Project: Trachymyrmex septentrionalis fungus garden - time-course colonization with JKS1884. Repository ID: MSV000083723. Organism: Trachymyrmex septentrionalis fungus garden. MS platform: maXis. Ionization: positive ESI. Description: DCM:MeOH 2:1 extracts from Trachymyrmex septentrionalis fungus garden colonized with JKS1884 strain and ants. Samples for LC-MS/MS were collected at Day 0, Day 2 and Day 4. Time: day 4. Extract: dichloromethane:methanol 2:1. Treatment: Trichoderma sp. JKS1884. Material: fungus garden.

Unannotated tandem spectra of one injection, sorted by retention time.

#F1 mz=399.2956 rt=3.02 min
mz = np.array([201.1610,104.1117,208.0615,183.1517,171.1523,116.0755,397.2135,247.1318,202.1657,227.1424,127.0923,229.1519,397.1801,117.0765,286.1676,171.1193])
intensity = np.array([100,19,14,7,7,6,5,4,4,4,4,4,3,3,3,3])

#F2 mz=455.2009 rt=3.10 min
mz = np.array([178.0876,296.1132,132.0844,297.1128,278.1027,120.0869,200.1425,179.0918,453.2346,133.0872,105.0743,291.1718,250.1085,130.0712,201.1254,117.0621,144.1045])
intensity = np.array([100,76,71,16,13,11,11,9,7,6,6,6,5,5,3,3,3])

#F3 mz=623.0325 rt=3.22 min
mz = np.array([540.0057,623.0321,477.9892,558.0165,475.9926,393.9698,455.9868,413.9748,415.9711,331.9529,541.0081,289.9448,351.9604,457.9823,353.9555,290.9277,269.9357,559.0194,395.9666,478.9880,287.9470,373.9617,291.9395,274.9320,329.9576,333.9495])
intensity = np.array([100,97,38,33,24,23,20,17,15,13,12,7,7,7,6,5,5,5,4,4,4,4,4,4,4,3])

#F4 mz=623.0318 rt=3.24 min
mz = np.array([540.0054,623.0320,558.0162,477.9882,393.9702,475.9940,455.9874,415.9715,413.9759,331.9535,541.0101,351.9595,289.9446,457.9834,373.9631,353.9536,290.9272,478.9868,395.9654,269.9358,391.9757,559.0195,287.9484,333.9495,291.9385,329.9592,309.9510,352.9432])
intensity = np.array([100,88,37,36,23,22,20,15,15,12,10,10,7,7,5,5,5,4,4,4,4,4,4,4,4,4,3,3])

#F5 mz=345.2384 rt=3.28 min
mz = np.array([114.1319,233.1641,175.1208,167.1138,120.0865,261.1621,110.0758,185.1067,271.1743,267.1401,288.2024,245.1135,109.0702,186.1000,115.1363,177.0907,161.1005,263.1240,171.1204,305.1712,114.0973,263.1586,191.1472,185.1675,201.0900,217.1264,234.1654,191.1150])
intensity = np.array([100,40,26,13,13,11,11,8,8,8,7,7,6,6,6,6,6,6,6,6,6,5,5,5,5,5,5,5])

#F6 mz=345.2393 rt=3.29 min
mz = np.array([114.1338,233.1659,175.1210,288.2016,185.1043,271.1748,173.1334,255.1374,305.1792,299.1616,165.0933,116.0735,253.1545,199.1132,156.1112,120.0852,183.1057,261.1610,159.0840,175.0762,213.1347,114.0930,121.0922,197.0797,155.0796,233.1194,115.1371,185.1702])
intensity = np.array([100,33,32,14,10,9,8,7,7,6,6,6,6,6,6,5,5,5,5,5,5,5,5,5,5,5,5,4])

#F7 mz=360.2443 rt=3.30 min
mz = np.array([114.1323,199.1797,175.1153,120.0840,115.1339,185.1109,229.1268,165.1055,233.1662,239.1378,245.1855,302.2199,227.1767,161.1396,131.0900,279.1213,107.0937,149.0682,315.1604,191.1084,343.1541,278.1562,281.1555,294.1462,183.1224,287.1656,323.1425,187.1474])
intensity = np.array([100,38,24,15,15,14,14,13,13,13,13,12,12,11,11,11,11,10,10,9,8,8,7,7,7,7,7,7])

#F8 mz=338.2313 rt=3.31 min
mz = np.array([100.1176,233.1639,175.1192,120.0861,288.2021,185.1075,261.1566,114.0974,142.0926,145.1036,271.1814,289.2057,114.1338,101.1211,187.1455,178.0531,133.1048,159.1198,201.1643,112.0853,157.1112,158.0957,239.1521,247.1779,234.1683,109.0715,201.1353,247.1302])
intensity = np.array([100,54,46,45,26,20,13,13,11,10,9,9,8,8,8,7,6,6,6,6,6,6,6,6,5,5,5,5])

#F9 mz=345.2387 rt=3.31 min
mz = np.array([114.1316,233.1650,175.1207,288.2081,185.1033,261.1594,120.0853,271.1757,173.1297,145.1078,162.0284,114.0954,189.1249,283.1758,115.1322,179.0866,229.0762,262.1617,143.0882,329.1722])
intensity = np.array([100,31,21,10,9,9,9,6,5,4,4,4,4,4,3,3,3,3,3,3])

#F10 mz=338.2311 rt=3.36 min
mz = np.array([100.1174,233.1649,175.1203,120.0849,288.2016,185.1049,261.1594,271.1775,234.1666,114.0962,142.0894,101.1199,227.1779,239.1525,247.1809,275.1775,158.0940,121.0887,176.1231])
intensity = np.array([100,51,48,45,23,22,15,12,10,9,8,6,6,6,5,4,4,4,3])

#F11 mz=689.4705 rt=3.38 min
mz = np.array([689.4715,114.1325,402.2747,515.3563,289.1897,175.1233,516.3608,261.1978,185.1065,403.2787,288.1984,115.1355,290.1935,271.1787,210.1550,548.3537,337.1193,357.2129,405.1794,374.2766,517.3644,391.1979,470.3064,307.1457])
intensity = np.array([100,52,31,22,19,8,7,7,6,6,6,4,4,3,3,3,3,3,2,2,2,2,2,2])

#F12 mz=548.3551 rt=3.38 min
mz = np.array([548.3515,114.1315,374.2480,288.2008,175.1219,120.0857,375.2458,185.1033,233.1648,213.1247,249.1493,201.1303,142.0885,159.1166,100.1185,162.0719,221.0830,152.0679,295.8816,147.0821,115.1322,281.1630,289.1926,229.1350,261.1620,395.1097,295.1909,359.1498])
intensity = np.array([100,74,46,32,23,22,20,18,15,13,12,11,11,11,10,10,10,9,9,9,9,9,9,9,9,9,8,8])

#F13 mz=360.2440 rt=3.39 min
mz = np.array([114.1334,187.1451,249.1625,100.1158,136.0785,302.2201,175.1226,199.1808,216.1261,281.1597,213.1232,253.1626,188.1457,297.1445,299.1623,315.1564,131.0901,160.0752,185.0995,186.1054,187.1131,202.1089,241.1600,114.1062,161.1395,277.1701,259.1743,296.1058])
intensity = np.array([100,52,26,22,19,17,16,12,11,11,11,9,9,9,9,8,8,8,8,8,8,8,8,7,7,7,7,7])

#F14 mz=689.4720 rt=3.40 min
mz = np.array([689.4691,114.1321,402.2734,289.1918,515.3571,288.2010,516.3571,261.1948,115.1361,175.1210,403.2764,185.1020,548.3514,290.1970,321.1626,321.1323,262.2021,210.1509,401.2892])
intensity = np.array([100,66,42,20,19,9,8,7,7,7,5,4,4,3,2,2,2,2,2])

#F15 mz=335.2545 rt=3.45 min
mz = np.array([114.1320,199.1840,100.1185,175.1202,333.1694,269.1908,185.1033,199.1538,211.1544,115.1346,121.1051,288.2024,203.1000,128.1486,171.1187,181.1036,173.1347,269.1574,159.1204,199.1162,225.1640,315.1909,251.1406,189.0948,200.1832,191.1117,175.1561,133.1049])
intensity = np.array([100,26,23,15,14,13,11,10,10,10,9,9,8,8,8,7,7,7,6,6,6,6,6,6,6,6,6,6])

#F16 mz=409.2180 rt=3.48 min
mz = np.array([409.2188,407.2026,391.2059,347.2214,263.1357,105.0757,175.0760,233.1639,217.1253,120.0870,166.0834,347.1816,245.1199,389.1959,393.2215,177.0934,132.1078,114.1323,171.1212,203.0718,392.2150,185.1300,253.1233,273.1835,197.1371,215.1416,237.0370,133.1090])
intensity = np.array([100,47,30,19,17,13,13,12,11,11,9,9,9,9,9,9,8,8,7,7,7,6,6,6,6,6,6,6])

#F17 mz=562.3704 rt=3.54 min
mz = np.array([114.1322,562.3730,100.1165,120.0858,388.2566,175.1202,233.1617,185.1097,234.1100,261.1565,302.2153,352.7457,389.2630,234.1661,285.1857,159.1201,139.1188,158.1003,352.2463,128.1119,278.1572,303.2275,235.1261,236.1484,267.1381,101.1194,193.0919,286.1283])
intensity = np.array([100,99,54,51,43,39,33,29,26,26,17,15,14,12,12,12,9,8,8,8,7,7,7,6,6,6,6,6])

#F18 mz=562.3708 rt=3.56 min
mz = np.array([114.1316,562.3686,100.1173,233.1661,388.2590,175.1187,389.2630,120.0874,185.1048,261.1607,352.7528,234.1699,234.1126,178.0496,388.2026,293.1749,151.0405,280.1119,281.1188,235.1051,285.1849,268.0952,261.1339,289.1420,253.1727,149.0600,302.2208,115.1371])
intensity = np.array([100,78,62,35,32,32,26,26,25,15,13,13,12,10,9,9,8,8,8,8,8,7,7,7,7,7,7,7])

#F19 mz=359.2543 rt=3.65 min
mz = np.array([128.1469,100.1173,233.1664,114.1323,175.1207,120.0846,185.1051,302.2201,129.1530,261.1588,285.1943,128.1112,247.1805,234.1682,253.1671])
intensity = np.array([100,31,25,21,20,16,11,9,8,8,6,6,5,4,3])

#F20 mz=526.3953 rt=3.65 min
mz = np.array([215.1771,199.1810,227.1776,118.1271,114.1312,216.1789,228.1869,100.1174,128.1455,523.2618,169.1019,233.1646,241.1957,109.1053,388.2590,119.0924,217.1789,171.1144,524.2522,200.1729,120.0844,189.1249,295.1292])
intensity = np.array([100,26,24,11,9,9,5,5,5,5,4,4,4,4,4,3,3,3,3,3,3,3,3])

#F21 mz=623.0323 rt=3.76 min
mz = np.array([540.0058,623.0323,477.9885,558.0162,475.9926,393.9706,455.9870,413.9746,415.9714,331.9516,541.0085,351.9607,457.9809,289.9432,353.9570,478.9918,329.9570,291.9399,287.9477,373.9642,290.9268,269.9373,309.9540,559.0214,333.9506,395.9673])
intensity = np.array([100,95,42,34,25,22,21,16,14,11,10,9,6,6,5,5,5,5,5,4,4,4,4,4,4,4])

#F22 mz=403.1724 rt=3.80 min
mz = np.array([403.1677,385.1584,341.1657,386.1649,133.1047,227.1412,211.1534,401.1490,271.1747,205.0847,342.1791,197.1383,269.1547,107.0913,313.1441,263.1193,285.1888,159.1165,333.2016,259.0566,148.0915,151.0762,165.0954,339.2223,342.9179,255.1702,163.1138,209.1303])
intensity = np.array([100,58,14,14,12,11,11,10,10,10,10,10,9,9,8,8,8,8,8,8,7,7,7,7,7,6,6,6])

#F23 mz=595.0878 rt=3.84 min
mz = np.array([595.0878,567.0964,553.0702,593.2930,471.0337,593.3212,525.0796,321.1644,265.1591,277.1372,554.0753,311.1164,219.1403,391.2087,205.1220,287.0590,568.1213,567.0285,537.0433,343.1570,189.1335,339.1441,267.0584,147.0432,193.1273,392.2363,475.1773,392.2130])
intensity = np.array([100,27,15,8,7,6,6,5,5,4,4,4,4,4,4,4,4,4,4,3,3,3,3,3,3,3,3,3])

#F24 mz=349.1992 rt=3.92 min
mz = np.array([349.1999,285.1841,243.1770,225.1625,289.1799,159.1217,331.1956,161.1019,147.0827,241.1602,147.1190,173.1331,105.0756,303.1923,227.1477,109.0738,114.1337,226.1686,213.1615,189.1282,157.1037,269.1904,159.0819,145.1020,165.0939,197.1312,271.1679,163.0776])
intensity = np.array([100,41,37,36,30,29,26,24,22,22,21,21,20,20,20,19,19,18,18,17,17,16,15,15,15,14,14,14])

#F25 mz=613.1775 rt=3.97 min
mz = np.array([136.0434,204.0659,186.0573,120.0498,164.0353,182.0472,329.1736,335.1459,210.0412,303.1235,329.0818,249.0849,185.0727,283.0911,138.0574,203.0834,330.1778,229.1247,247.1343,283.0652,137.0445,201.0903,347.1864,311.0793,315.1576,331.1818,301.0792,108.0502])
intensity = np.array([100,63,58,50,47,40,32,28,24,23,21,17,16,15,14,14,13,13,12,11,11,11,10,10,10,9,9,9])

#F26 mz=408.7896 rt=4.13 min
mz = np.array([114.1324,100.1184,388.2621,233.1656,407.2016,298.1852,288.1994,120.0832,185.1078,175.1199,261.1566,234.1739,302.2220,115.1377,241.1944,407.2463,227.1738,345.2001,163.1595,289.1933,349.1512,271.1738,285.1912,247.1058,135.0868,123.0829,131.0902,199.1513])
intensity = np.array([100,40,27,22,20,12,11,9,9,8,8,6,6,6,6,6,5,5,5,5,5,4,4,4,4,4,4,4])

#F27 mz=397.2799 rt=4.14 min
mz = np.array([211.1442,183.1515,324.2314,241.0996,201.1593,185.1292,157.1372,325.2289,259.1618,395.2009,257.1959,212.1513,395.2416,379.2026,147.1223,193.1194,395.2728,229.1953,191.1100,197.1318,219.0915,303.1345,135.1187,313.1804,258.1933,159.1147,197.0851,245.2033])
intensity = np.array([100,54,38,36,28,16,15,12,11,11,9,8,8,8,8,8,7,7,7,7,7,7,7,7,6,6,6,6])

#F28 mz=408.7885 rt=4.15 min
mz = np.array([114.1326,100.1171,388.2590,233.1646,120.0845,115.1335,261.1591,234.1651,302.2169,288.2010,298.1865,285.1877,389.2605,289.2049,271.1735,407.2383,253.1663,185.1059])
intensity = np.array([100,29,19,12,9,9,7,6,5,5,5,5,5,4,4,4,4,3])

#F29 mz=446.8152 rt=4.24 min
mz = np.array([201.1610,211.1459,324.2275,183.1513,199.1465,171.1513,197.1309,310.2123,409.2790,284.1959,325.2271,202.1651,212.1486,169.1341,215.1742,104.1132,381.2475,200.1467,410.2812,213.1567,198.1295,114.0977,173.1337,296.1963,184.1565,185.1645,266.1837,311.2142])
intensity = np.array([100,99,92,66,40,37,30,29,25,18,18,14,12,10,9,7,7,7,7,6,5,5,5,4,4,4,4,4])

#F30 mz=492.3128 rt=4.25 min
mz = np.array([114.1328,221.0829,388.2601,233.1655,100.1163,245.1188,203.0693,126.0231,175.1185,235.1359,373.1128,402.2805,267.1274,302.2247,173.1356,489.2412,217.1190,261.1600,311.1183,490.2553,455.2438,389.2627,199.1124,263.1310,120.0881,115.1391,489.2914,125.1023])
intensity = np.array([100,20,14,14,13,10,9,8,6,5,5,5,5,5,5,5,4,4,4,4,4,4,4,4,4,4,4,4])

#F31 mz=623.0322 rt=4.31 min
mz = np.array([540.0054,623.0319,477.9895,558.0163,475.9938,393.9700,455.9868,413.9755,415.9714,331.9529,541.0077,351.9585,457.9808,289.9418,353.9564,287.9477,373.9632,291.9397,333.9475,395.9646,269.9387,559.0206,290.9268,478.9850,311.9466,329.9578,125.9950,391.9762])
intensity = np.array([100,91,39,31,24,23,21,15,15,14,11,9,7,7,6,5,5,5,5,4,4,4,4,4,4,4,4,4])

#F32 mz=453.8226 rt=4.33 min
mz = np.array([201.1611,211.1457,324.2277,183.1508,185.1666,213.1601,409.2792,310.2104,325.2302,215.1756,298.2114,212.1486,202.1637,104.1132,197.1301,395.2643,184.1543,214.1643,169.1361,410.2827,186.1686,227.1751,296.1971,437.3105,326.2298,423.2983])
intensity = np.array([100,96,82,63,44,40,27,14,14,14,14,12,11,10,10,8,7,7,7,4,4,4,4,4,4,4])

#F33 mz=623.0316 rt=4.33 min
mz = np.array([623.0325,540.0065,477.9887,558.0171,475.9931,455.9874,393.9694,415.9712,541.0074,413.9763,331.9538,351.9606,289.9439,457.9845,395.9654,478.9915,287.9475,373.9666,559.0189])
intensity = np.array([100,96,38,33,19,18,18,12,11,11,10,8,7,6,4,4,4,4,4])

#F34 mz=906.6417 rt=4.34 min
mz = np.array([409.2796,324.2274,706.4866,621.4327,410.2838,707.4904,395.2634,622.4341,298.2106,211.1447,508.3483,325.2287,183.1507,213.1623,522.3607,692.4701,310.2114,437.3080,536.3806,607.4173,381.2830,299.2193,523.3743,708.4959,396.2692,411.2911,366.2752,423.2976])
intensity = np.array([100,74,62,55,33,27,26,26,22,19,17,13,12,10,10,10,9,8,8,8,7,6,6,6,6,5,5,5])

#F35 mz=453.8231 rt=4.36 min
mz = np.array([211.1451,201.1612,324.2276,183.1514,185.1657,213.1601,409.2781,215.1767,325.2322,310.2106,197.1317,212.1471,298.2092,202.1651,214.1624,184.1538,186.1690,104.1122,296.1991,395.2668,326.2483,114.0958,311.2135,199.1410,280.2011,410.2846,183.1235,437.3056])
intensity = np.array([100,86,78,57,47,38,24,14,12,12,11,10,10,7,7,6,6,6,6,6,5,5,5,5,5,4,4,4])

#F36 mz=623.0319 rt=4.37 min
mz = np.array([623.0319,540.0056,477.9888,558.0156,393.9705,475.9924,455.9866,413.9766,415.9718,331.9531,541.0087,351.9609,289.9446,457.9827,353.9559,478.9842,290.9255,333.9483,287.9457,373.9638])
intensity = np.array([100,98,38,34,22,21,20,14,13,12,11,8,7,6,4,4,4,4,4,4])

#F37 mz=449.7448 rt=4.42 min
mz = np.array([159.1148,448.2283,270.1599,298.1530,411.2363,302.1521,157.0773,188.0741,159.0941,391.2104,160.1183,271.1613,187.1061,441.1936,211.1474,185.1625,303.1546,413.1946,324.2301,315.1516,149.0643,443.1959,201.1557,119.0905,335.1770,145.1027,431.2413,160.0936])
intensity = np.array([100,96,91,57,46,45,37,30,29,20,19,18,17,17,15,15,14,13,13,12,12,12,12,11,11,11,11,11])

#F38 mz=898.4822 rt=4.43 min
mz = np.array([302.1475,712.3791,411.2400,298.1530,713.3828,270.1579,898.4786,412.2409,441.1900,157.0770,714.3850,531.2786,785.4002,415.2387,599.3011,486.2241,416.2309,613.2684,271.1634,487.2178,486.1888,852.4733,529.2670,159.0867,371.1762,303.1567,417.1905,726.3992])
intensity = np.array([100,92,87,67,34,30,22,22,20,15,14,12,11,11,10,10,9,9,8,8,8,8,8,8,8,7,7,7])

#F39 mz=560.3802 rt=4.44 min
mz = np.array([201.1603,214.1197,327.2024,426.2701,324.2271,211.1450,511.3240,328.2029,409.2794,427.2733,183.1512,202.1652,215.1230,325.2296,203.0714,234.1115,221.0802,104.1134,215.1751,263.1280,245.1160,213.1605,512.3289,298.2122,197.0912,212.1537,398.2782,370.2110])
intensity = np.array([100,60,47,36,23,16,14,14,14,13,12,12,10,10,9,9,9,8,8,7,6,6,6,5,5,5,4,3])

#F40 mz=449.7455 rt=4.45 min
mz = np.array([270.1603,159.1154,298.1521,302.1523,411.2380,412.2430,159.0962,157.0784,448.2317,160.1158,299.1549,391.2074,188.0716,269.1111,205.0966,271.1634,441.1862,245.1205,187.1080,447.2586,249.1109,130.0685,447.2233,199.1416,271.1303,185.0687,206.0998,315.1633])
intensity = np.array([100,65,52,28,25,19,16,15,15,15,13,11,11,10,10,10,9,9,9,8,7,7,7,7,7,6,6,6])

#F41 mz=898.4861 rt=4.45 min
mz = np.array([712.3824,411.2389,302.1502,298.1557,713.3914,270.1644,898.4862,303.1527,441.1936,415.2346,412.2375,299.1588,486.2161,599.2942,785.4004,714.3840,870.5131,871.4728,159.1164,411.1913,839.4470,508.2899,529.2468,601.3151,391.2047,881.4736,201.1259,297.1695])
intensity = np.array([100,75,62,40,40,33,30,24,19,16,14,13,10,10,10,10,8,7,7,7,6,6,6,6,6,5,5,5])

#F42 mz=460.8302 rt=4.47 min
mz = np.array([211.1458,215.1766,324.2276,183.1499,185.1666,409.2802,213.1596,201.1627,212.1458,216.1814,325.2303,298.2082,199.1813,118.1270,135.1210,173.1400,184.1510,202.1656,443.3171,197.1292,296.1985,128.1139,228.1792,116.0763,281.2165,186.1718,185.1353,105.0750])
intensity = np.array([100,87,79,49,34,27,23,21,16,16,13,12,10,8,7,7,7,6,6,6,6,5,5,5,5,5,5,5])

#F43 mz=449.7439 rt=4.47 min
mz = np.array([270.1604,159.1165,298.1552,188.0730,211.1440,157.0774,271.1613,302.1524,411.2386,441.1964,324.2260,183.1506,215.1724,447.2277,187.1080,130.0675,299.1587,344.1373,146.0611,160.1169,412.2559,201.1295,114.0955,413.2402,184.1055,325.2431,189.1110,259.1277])
intensity = np.array([100,77,44,37,33,25,23,21,20,20,17,15,15,13,12,12,12,11,9,8,8,7,7,7,7,6,6,6])

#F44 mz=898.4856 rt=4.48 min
mz = np.array([302.1490,712.3805,411.2368,270.1607,298.1555,898.4826,713.3909,622.0309,412.2462,324.2327,303.1535,441.1961,409.2823,595.3818,714.3910,415.2286,417.1885,487.2127,486.2118,211.1464,870.5034,757.4023,599.3043,680.4301,681.4488,299.1605,183.1472,344.1405])
intensity = np.array([100,87,81,55,44,38,29,25,23,17,16,16,15,14,13,13,12,12,11,11,10,10,9,8,8,8,8,8])

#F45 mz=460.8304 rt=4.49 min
mz = np.array([211.1462,215.1768,324.2281,183.1511,213.1615,185.1668,409.2806,212.1480,325.2320,298.2128,216.1812,118.1272,184.1537,410.2850,214.1615,201.1617,186.1680,395.2670,296.2315,437.3143,197.1658,296.1959])
intensity = np.array([100,85,73,54,38,37,24,14,14,10,10,9,6,5,5,4,4,3,3,3,3,3])

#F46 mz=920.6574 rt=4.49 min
mz = np.array([409.2806,706.4850,324.2271,621.4349,707.4879,410.2833,298.2125,508.3501,622.4297,213.1606,211.1447,183.1517,395.2622,708.4920,325.2335,593.4077,536.3834,437.3132,299.2182,509.3462,623.4445,381.2881,916.5842,594.4021,522.3536,396.2688,523.3617,411.2930])
intensity = np.array([100,75,72,60,34,27,24,18,18,17,17,12,12,11,11,10,10,10,8,6,5,5,5,5,5,5,4,4])

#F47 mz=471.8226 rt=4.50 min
mz = np.array([213.1599,185.1674,237.1604,215.1723,403.2652,114.1327,133.1064,175.1183,211.1467,453.3049,435.2778,298.2104,177.1658,159.1207,151.1192,221.0753,295.1676,119.0504,427.2241,397.2262,203.1051,454.3032,427.3257,282.1145,325.1842,219.1770,99.0859,183.1495])
intensity = np.array([100,96,43,38,35,34,31,26,24,24,22,21,20,20,19,19,19,18,18,17,17,17,16,16,16,15,15,15])

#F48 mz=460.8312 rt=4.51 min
mz = np.array([211.1452,215.1770,324.2274,183.1510,213.1607,185.1653,409.2782,212.1468,216.1797,325.2294,118.1263,298.2117,184.1533,197.1675,186.1723,214.1617,410.2852,395.2614,423.2995,296.1964,323.2381])
intensity = np.array([100,94,72,60,40,33,18,18,14,11,10,10,8,5,5,5,4,4,3,3,3])

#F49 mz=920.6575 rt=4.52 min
mz = np.array([409.2813,324.2295,706.4918,621.4326,298.2162,331.1896,508.3480,145.0522,530.2067,383.2998,211.1451,346.1623,577.2697,147.0852,411.2938,410.2852,522.3607,367.1438,207.0990,536.3727,679.3635,862.6122,312.1729,491.2693,515.2684,678.0010,235.1823,291.1230])
intensity = np.array([100,60,44,31,20,17,16,13,13,12,12,11,11,10,10,10,10,9,9,9,9,9,8,8,8,8,8,8])

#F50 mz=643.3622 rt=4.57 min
mz = np.array([313.1799,331.1899,185.0968,314.1815,332.1871,602.0181,186.1013,203.1037,267.1766,315.1562,211.1525,643.3626,159.0830,220.0994,397.2035,293.1717,311.1712,329.1630,273.1559,373.1989,285.1761,361.1985,197.0947,204.1099,251.1763,302.0798,139.1142,151.0781])
intensity = np.array([100,64,37,27,13,9,9,8,8,7,7,7,5,5,5,5,5,4,4,4,4,4,4,4,4,4,3,3])

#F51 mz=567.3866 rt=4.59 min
mz = np.array([215.1768,214.1197,327.2022,426.2700,324.2262,511.3207,211.1452,409.2780,427.2717,216.1792,183.1522,328.2078,325.2319,118.1274,215.1231,512.3231,298.2094,398.2722,410.2816,201.1600,440.2823,197.1009])
intensity = np.array([100,67,58,42,27,24,16,15,14,13,10,9,7,6,6,6,6,5,4,4,4,3])
